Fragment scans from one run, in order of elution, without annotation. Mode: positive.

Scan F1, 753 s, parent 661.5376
133.0859 13
137.1313 11
179.1034 13
215.1215 12
254.2784 11
260.0998 12
264.3260 13
267.2717 11
294.1772 15
321.2532 11
349.2052 15
352.2951 13
355.2824 13
363.3039 12
377.2645 20
383.3145 17
384.3124 15
385.3105 12
390.0344 11
405.2939 31
406.2976 17
551.4971 32
551.6001 13
573.4825 26
574.5460 11
588.4753 11
650.6686 13
661.5367 100

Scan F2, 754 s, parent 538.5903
104.9196 14
111.1163 10
151.0714 13
214.2128 11
240.2729 11
254.2840 70
255.2833 21
258.2784 13
265.2737 12
268.2980 20
280.3086 11
282.3127 100
283.3155 13
284.3197 21
285.0911 13
296.3266 11
307.1150 12
323.1514 13
350.1791 12
353.3869 12
436.4944 11
482.5308 17
492.0545 13
492.5506 39
493.5540 24
508.5534 11
536.5801 72
538.5841 45

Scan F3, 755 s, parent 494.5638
109.0787 3
123.0400 4
123.1150 3
131.0666 3
163.0054 4
206.0930 3
240.2659 8
242.2793 4
247.1284 3
254.2806 8
255.2847 3
256.2641 3
268.2994 6
272.1454 3
272.3335 4
282.3142 5
283.3250 4
295.1428 3
296.3392 4
305.1255 3
328.2993 3
335.1816 4
339.7350 3
407.9521 3
451.2686 4
478.5287 7
492.5446 4
494.5648 100

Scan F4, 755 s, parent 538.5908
124.0453 9
125.1324 13
140.0939 13
144.0957 9
153.0936 9
156.1684 11
197.0711 9
200.1103 9
226.2439 9
243.0736 10
254.2807 73
255.2806 16
264.2612 16
268.2964 20
282.3120 100
283.3181 12
296.3306 11
296.3563 9
309.0233 9
359.1368 10
426.4528 9
442.5409 10
482.5318 11
492.5479 53
493.5542 14
510.4601 9
536.5760 42
538.5864 15

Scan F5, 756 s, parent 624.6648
81.9200 17
115.0944 22
153.0075 15
170.8115 16
251.1239 24
254.2830 39
255.2854 28
264.2705 15
267.1092 15
268.2899 16
282.2762 28
282.3147 91
283.3113 30
296.3273 41
329.1606 15
396.2022 15
428.2402 18
492.5532 28
508.5337 15
508.6160 16
520.5794 43
521.5865 39
522.6018 17
538.5983 17
622.0263 100
622.6699 15
623.0552 19
624.6710 19

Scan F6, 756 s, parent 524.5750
124.0852 19
184.2014 9
214.9903 9
219.1371 11
226.2561 14
240.2679 18
241.2702 10
244.2589 10
251.1255 10
254.2809 100
254.3160 11
255.2838 34
265.2769 10
268.2980 19
269.3033 11
270.3155 9
282.3131 86
283.3174 24
337.3870 12
365.2007 10
436.4847 13
478.5322 11
481.2442 11
492.5488 23
507.5248 10
522.2355 9
522.5999 15
524.5807 16

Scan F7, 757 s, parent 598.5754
107.0641 11
122.0814 18
128.8257 9
165.0511 11
179.0654 11
185.0684 8
224.8886 10
251.1192 8
254.2822 17
268.2977 10
282.3122 9
283.3219 10
311.2920 100
312.2992 14
313.3031 9
355.1812 9
372.3694 10
388.3495 22
393.3074 8
420.2159 10
463.1566 9
463.2935 9
492.5536 9
496.5622 10
508.5691 10
510.5771 9
539.5886 18
598.5762 25

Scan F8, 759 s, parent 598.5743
104.0696 19
107.1072 11
122.0798 25
125.0234 9
137.0568 13
151.0761 9
153.1722 12
227.1896 10
237.1077 16
241.2732 12
255.2846 10
268.3017 11
282.3179 9
283.2714 12
287.2766 11
288.2882 10
311.2922 100
312.2961 18
313.1551 16
313.3537 13
318.1609 12
322.3084 12
388.3391 18
443.2226 13
466.5334 11
481.5462 9
539.6000 16
596.6259 11

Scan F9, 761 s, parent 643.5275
121.0135 13
134.0852 12
135.0075 9
138.0102 10
150.8173 11
166.0932 11
191.0240 13
223.1986 11
242.2778 14
251.0782 11
251.1286 11
252.2670 10
264.2968 11
267.1027 11
295.1188 9
361.2584 13
362.1340 10
377.2682 10
383.2919 10
389.2966 11
391.2982 11
392.3249 12
410.1954 10
456.2226 9
536.4745 12
640.6362 10
641.5928 11
643.5261 100

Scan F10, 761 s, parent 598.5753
94.0690 8
98.9007 8
104.0703 9
123.0872 9
152.0893 8
177.0880 8
179.1805 8
195.1004 8
201.1126 8
213.0535 9
235.1285 8
247.0128 8
254.2828 20
255.2815 12
256.2543 8
280.1221 8
282.3139 11
283.3142 17
311.2929 100
312.2932 21
319.1794 8
339.2781 9
394.2303 9
479.5289 11
492.5452 11
541.6038 9
549.6409 8
598.5714 19

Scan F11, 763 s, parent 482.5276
113.1347 5
139.1099 5
151.1154 5
156.1784 6
160.1178 5
164.0782 5
171.0559 5
177.0822 5
179.0609 5
209.0801 5
226.2535 15
228.2607 5
230.2443 9
234.9245 5
240.2653 5
252.1250 6
254.2809 32
255.2858 10
258.2787 24
268.2894 5
269.1534 5
379.4142 5
401.3148 5
464.5202 6
465.5220 18
466.5295 15
480.5554 7
482.5287 100

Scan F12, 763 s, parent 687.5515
90.9777 12
180.0784 11
184.0693 11
205.1041 10
265.2478 11
295.0848 14
315.1545 12
328.9805 10
383.3160 14
385.1701 10
401.1755 16
405.3027 19
409.3350 15
409.9742 14
431.3137 19
432.3142 13
537.3104 10
577.2794 11
577.5117 10
599.0780 11
600.4892 11
617.4319 14
617.5124 68
618.5125 42
619.5214 17
621.4886 12
685.4346 39
687.5546 100

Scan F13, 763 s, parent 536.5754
111.0765 7
113.0586 6
115.0624 6
123.1151 6
167.0912 7
179.0928 7
195.1755 6
219.0959 6
240.3018 8
254.2823 32
268.2983 12
270.2704 7
280.2919 6
282.3131 39
283.3159 10
286.3108 7
338.3955 7
366.4098 6
369.0780 6
399.1898 6
407.1938 6
482.5262 11
482.5678 7
492.5482 20
493.6564 8
533.7454 7
534.6827 7
536.5760 100

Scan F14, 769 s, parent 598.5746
67.0919 13
109.0973 13
113.0627 10
122.0824 12
124.0850 12
147.0742 11
148.9809 12
186.0484 11
197.0793 17
227.1296 10
254.2827 16
255.2897 17
265.1439 10
270.2727 13
282.3132 16
283.3171 21
284.3127 11
311.2916 100
312.2972 36
313.3008 11
339.2843 13
349.2309 11
375.2707 11
388.3448 16
539.5901 12
541.5617 13
554.4884 10
598.5765 20

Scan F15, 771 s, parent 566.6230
69.8847 10
109.1042 10
157.1636 11
196.1236 11
224.1084 11
227.2528 21
240.2679 16
251.2579 11
254.2811 17
266.2853 32
267.2978 11
268.3060 11
275.1213 11
282.3135 100
282.3442 24
283.3159 27
284.2903 37
285.2949 13
417.2915 11
464.3169 12
510.5598 16
520.5817 27
521.5894 10
533.5389 10
550.5558 26
551.5557 17
551.6284 10
564.6029 20

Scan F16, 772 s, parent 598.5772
104.0756 15
122.0830 14
124.0874 9
135.0029 8
163.0359 8
195.1005 10
218.8341 8
227.0879 9
237.1096 12
268.2956 8
272.3029 9
275.1574 8
278.1794 8
298.3066 8
310.3421 8
311.1375 8
311.2497 11
311.2937 100
312.2948 40
384.3318 8
388.3392 12
389.3438 8
475.1168 10
521.5967 8
537.2827 9
540.6028 8
596.5361 8
598.5807 25

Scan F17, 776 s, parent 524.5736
131.9737 10
168.1770 12
207.0555 14
209.0756 11
214.2591 13
225.1030 10
226.2540 15
233.0754 12
240.2654 24
254.2809 99
255.2897 20
268.2986 11
277.1835 13
282.3131 85
282.3419 17
283.3170 31
293.1719 10
296.3251 11
302.1465 10
338.3752 18
454.4999 14
463.2501 10
470.7501 11
492.5520 33
493.5493 14
504.5442 14
522.5960 100
524.5720 23

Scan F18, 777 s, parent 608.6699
76.8751 6
87.9865 6
139.9669 6
146.0325 5
229.1113 5
240.2659 5
261.7404 5
266.2825 6
267.1222 5
268.2982 12
272.7754 5
277.7552 5
281.2878 5
282.3130 100
283.3155 14
285.0810 5
307.1768 5
309.1682 5
340.3876 5
433.1287 5
454.4927 5
473.3463 6
492.5566 5
520.5794 16
521.5883 12
538.5947 5
588.6102 5
608.6658 8

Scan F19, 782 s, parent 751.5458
105.0729 8
108.0905 8
119.0852 13
131.0835 10
145.1014 9
161.1315 8
164.0059 9
171.0971 9
184.0686 12
185.1411 8
203.1745 21
287.2358 9
292.2993 12
306.2858 10
330.2769 15
361.2709 100
362.2776 30
362.3111 9
387.2893 32
390.2722 31
391.2726 9
610.5287 12
705.4755 16
747.4996 10
747.8626 10
748.5138 13
748.8536 9
749.5175 11

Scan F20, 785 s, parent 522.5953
125.0890 9
137.0524 7
147.1131 5
148.8419 6
158.0971 7
164.0020 7
177.1643 6
198.2157 7
202.1120 5
232.0363 6
238.1100 5
282.3134 13
292.1287 5
297.3259 6
303.1293 6
345.1021 8
351.8516 6
361.2764 8
396.3492 7
399.1678 7
416.9670 8
455.3151 5
463.2342 5
481.2461 6
486.3133 6
487.5678 5
497.8436 6
522.5985 100

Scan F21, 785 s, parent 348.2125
110.0671 8
112.9340 6
124.0839 11
125.0681 5
125.0970 8
138.0805 7
148.0862 63
149.0845 6
165.1175 8
166.0950 7
177.0612 7
189.1152 11
193.0074 6
197.0909 7
206.1359 19
213.0887 6
224.0639 7
230.0763 7
230.1402 100
231.1409 31
236.2427 7
248.1482 17
249.1264 6
249.1483 5
273.0680 7
280.1758 6
287.1154 6
306.1372 7

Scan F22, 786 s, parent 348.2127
119.0059 4
123.0401 4
126.0702 5
136.0762 5
145.9340 5
148.0860 52
148.1092 7
149.0164 5
149.0710 5
165.1138 5
172.1026 5
184.0756 9
189.1075 7
190.1130 5
191.0907 8
191.1284 5
194.2158 5
206.1348 5
207.1445 7
220.1416 4
230.1382 100
231.1402 12
231.1759 5
233.1364 6
247.1503 5
248.1501 8
292.1692 4
305.1986 4

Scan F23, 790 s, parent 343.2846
96.0885 6
109.1057 10
111.1205 6
124.9983 10
165.0523 6
167.9016 5
179.1354 5
184.0728 100
185.0805 12
191.0543 7
200.0992 6
211.2066 5
226.0677 6
231.1286 5
246.1421 7
256.0031 6
256.2621 11
259.0366 5
262.2457 5
264.2667 75
264.3325 7
265.2716 15
266.2736 7
283.1445 5
300.1670 5
302.1090 6
313.1816 5
325.1915 5

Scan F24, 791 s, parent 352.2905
124.0854 3
125.0001 8
148.0848 2
184.0728 100
185.0740 8
230.1386 12
256.2592 6
264.2674 63
265.2695 11
266.2724 3

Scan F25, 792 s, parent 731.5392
133.0812 6
146.9826 6
184.0714 100
185.0744 15
337.2734 6
338.1574 5
362.2812 5
381.9929 6
437.3663 5
484.3154 7
503.4984 5
545.4914 6
589.5165 7
590.5594 5
592.5707 5
603.7178 5
668.4792 14
668.5405 5
669.4914 5
711.4123 6
725.5586 17
726.5606 8
727.5604 51
727.6248 6
728.2323 5
728.5659 39
729.5703 6
731.5366 14

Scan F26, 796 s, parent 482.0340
159.0904 5
184.0713 100
184.0995 8
184.9599 4
185.0737 7
264.2654 24
266.1447 4
268.0777 5
308.6944 5
318.1321 4
362.2601 20
362.3944 4
371.2621 36
371.3391 5
371.7246 5
371.7642 26
372.0772 5
372.2655 7
372.3119 5
378.1291 4
378.8871 4
380.2698 14
380.7677 4
406.2290 4
413.2564 5
436.2081 6
439.2349 4
462.7941 8

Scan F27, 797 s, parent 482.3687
104.1079 8
133.0856 5
150.9977 5
184.0710 100
185.0730 7
248.1481 5
252.1496 5
264.2662 9
275.1468 5
280.9704 5
281.2604 5
362.2574 15
362.7514 7
371.2614 60
371.3909 5
371.7626 24
372.2644 13
380.2668 23
380.7681 6
389.2212 5
417.2252 5
423.1374 6
434.2742 5
453.8004 5
458.2830 5
460.2510 5
462.7984 11
463.8101 8

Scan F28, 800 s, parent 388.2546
135.1158 12
141.1024 14
162.9544 13
180.9568 19
184.0704 48
185.0789 13
198.9649 35
207.1262 12
222.0253 13
229.9993 13
232.9175 11
239.1441 11
247.0873 11
248.2448 14
252.1541 14
255.9548 13
257.1200 13
257.1519 12
264.2679 22
266.1498 15
346.7313 13
357.2384 19
358.2440 12
362.2566 100
365.4089 12
371.2601 99
373.7892 12
380.2680 36

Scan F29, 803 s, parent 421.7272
180.9539 15
184.0746 41
211.0819 15
240.1410 15
247.2373 21
264.2658 25
285.9470 18
293.0662 15
294.1459 14
296.2326 18
300.1559 14
307.2815 14
313.2090 16
337.2038 18
357.2085 14
362.2498 26
362.7595 14
371.0427 16
371.2618 100
371.7635 55
372.2712 23
376.7349 14
379.2452 14
380.2687 25
380.3975 14
389.2685 15
397.2363 17
413.7329 16

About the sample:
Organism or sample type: Homo sapiens
Acquired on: maXis
Preparation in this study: Sputum metabolites extracted with ethyl acetate and methanol; LC-MS/MS on a maXis qTOF; molecular networking in GNPS.
Study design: Sputum samples from a single cystic fibrosis patient were collected under a rapid response clinic during acute exacerbation events. The metabolomes of sputum at different collection times are profiled to track changes in the lung microbial and host metabolites.
Clinical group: cystic fibrosis
Material: sputum
Study: Rapid Response CF94
